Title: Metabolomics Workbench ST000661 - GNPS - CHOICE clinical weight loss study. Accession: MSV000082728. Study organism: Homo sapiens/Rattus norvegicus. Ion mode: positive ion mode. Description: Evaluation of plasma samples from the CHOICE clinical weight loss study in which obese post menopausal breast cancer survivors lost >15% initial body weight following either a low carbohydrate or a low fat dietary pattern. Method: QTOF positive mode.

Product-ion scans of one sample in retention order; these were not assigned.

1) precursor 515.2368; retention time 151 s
strong (>30%): 232.9831 515.2388
medium (5-30%): 250.9933 321.2126
weak (<5%): 146.8674 148.8881 265.1764

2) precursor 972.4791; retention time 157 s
strong (>30%): 637.3051
medium (5-30%): 581.2416 654.3314 972.4827

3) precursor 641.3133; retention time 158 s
strong (>30%): 581.2405 585.2536 641.3161
medium (5-30%): 339.0278 340.0325 472.1394 525.1809 528.1968 529.1883 584.2505
weak (<5%): 396.0865 469.1107 585.2988

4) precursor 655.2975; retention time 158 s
strong (>30%): 582.2469 638.3098
medium (5-30%): 526.1845 581.2430
weak (<5%): 525.1790 637.3060

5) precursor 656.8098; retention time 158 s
strong (>30%): 581.2430 637.3041 639.3116
medium (5-30%): 393.0904 394.0871 525.1790 526.1866 527.1878 582.2484 583.2497 638.3074 640.3135 654.3326 656.8139
weak (<5%): 337.0236 470.1208

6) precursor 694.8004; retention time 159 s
strong (>30%): 579.5329 637.3044
medium (5-30%): 581.2387 634.4222 656.2885 686.2921 694.8018
weak (<5%): 327.2885 577.7735

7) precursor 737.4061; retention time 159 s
strong (>30%): 737.4106
medium (5-30%): 100.1132 101.0732 719.2856 735.2703
weak (<5%): 59.0651 101.1087 184.0737 656.7792 677.4237 735.2882

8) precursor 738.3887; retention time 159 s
strong (>30%): 581.2466 637.3044 738.3967
medium (5-30%): 102.0918 525.1801
weak (<5%): 102.1266 637.3565

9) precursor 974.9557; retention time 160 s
strong (>30%): 637.3043 659.2886 974.9575
medium (5-30%): 581.2449 638.3105 654.3358
weak (<5%): 966.4467 971.8378

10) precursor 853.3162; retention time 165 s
strong (>30%): 659.2849 853.3187
medium (5-30%): 217.0191 617.1996 765.2708
weak (<5%): 659.0186 792.9694 793.3338

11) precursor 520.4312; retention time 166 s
strong (>30%): 503.4104 520.4310
medium (5-30%): 184.0718 195.0356 239.1624 240.1680 251.2010 279.2357 303.2203 361.3082 393.3031 467.3937 485.4012 502.3175 502.3902 502.4140 503.3044
weak (<5%): 116.9665

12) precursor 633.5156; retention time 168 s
strong (>30%): 59.0639 633.5163
medium (5-30%): 299.1434 351.1845 355.2143 429.1748 573.3469 573.4188 616.1830
weak (<5%): 116.9749 195.0380 241.0780 353.1975 433.1613 492.3737 561.3128

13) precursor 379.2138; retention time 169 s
strong (>30%): 149.0228 379.2086
medium (5-30%): 101.0632 214.9547 261.1456

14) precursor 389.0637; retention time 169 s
strong (>30%): 116.9686 195.0360
medium (5-30%): 371.0536 389.0661
weak (<5%): 134.9788

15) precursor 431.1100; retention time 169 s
strong (>30%): 116.9686 195.0365 237.0814
medium (5-30%): 134.9811 431.1094

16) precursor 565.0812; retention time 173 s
strong (>30%): 371.0542
medium (5-30%): 195.0357 329.0078 565.0836
weak (<5%): 116.9683 268.9509 310.9972

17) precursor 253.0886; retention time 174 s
strong (>30%): 59.0642 116.9685 195.0357
medium (5-30%): 253.0887
weak (<5%): 134.9783

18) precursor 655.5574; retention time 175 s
strong (>30%): 638.3107 655.5630
medium (5-30%): 59.0665 444.3437 582.2424
weak (<5%): 444.3862 526.1840 582.2626

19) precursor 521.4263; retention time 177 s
strong (>30%): 195.0387 391.3457 450.3757 503.4072 503.4339
medium (5-30%): 136.0796 357.2813

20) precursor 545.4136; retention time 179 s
strong (>30%): 229.0033 435.1694 545.4172
medium (5-30%): 183.0420 379.1113
weak (<5%): 165.0291

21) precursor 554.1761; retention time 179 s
strong (>30%): 355.0690 371.1029
medium (5-30%): 207.0327 223.0623 266.9993 281.0506 297.0847 537.1487 554.1730

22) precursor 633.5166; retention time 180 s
strong (>30%): 633.5227
medium (5-30%): 195.0369 335.1888

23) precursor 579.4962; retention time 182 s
strong (>30%): 561.4860
medium (5-30%): 59.0628 59.0756 95.0836 253.2527 392.3480 461.2851 543.4910
weak (<5%): 57.0718 67.0598 185.1193 417.3876 421.3683 519.2402 525.4623

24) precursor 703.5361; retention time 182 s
strong (>30%): 184.0732 703.5330
medium (5-30%): 509.2987 509.3203 641.3978
weak (<5%): 685.4271

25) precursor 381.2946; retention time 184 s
strong (>30%): 195.0376
medium (5-30%): 172.9480

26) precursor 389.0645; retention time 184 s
strong (>30%): 116.9687 195.0360
medium (5-30%): 134.9779 371.0540 389.0657

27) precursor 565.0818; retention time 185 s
strong (>30%): 371.0536
medium (5-30%): 195.0365 310.9965 329.0079 565.0861
weak (<5%): 116.9694 268.9483

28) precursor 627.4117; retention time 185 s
strong (>30%): 219.1735 627.4087
medium (5-30%): 567.3895
weak (<5%): 166.1031

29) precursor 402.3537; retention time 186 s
strong (>30%): 402.3562
medium (5-30%): 98.0939 156.1340 174.1518 311.2981
weak (<5%): 55.0681 156.1441 198.9543 269.2471 269.2633 302.1402 342.0159

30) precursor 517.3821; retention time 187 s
strong (>30%): 232.9822 517.3848
medium (5-30%): 245.1494 247.1678
weak (<5%): 265.1773 293.2055 321.2418 377.0920 473.3540
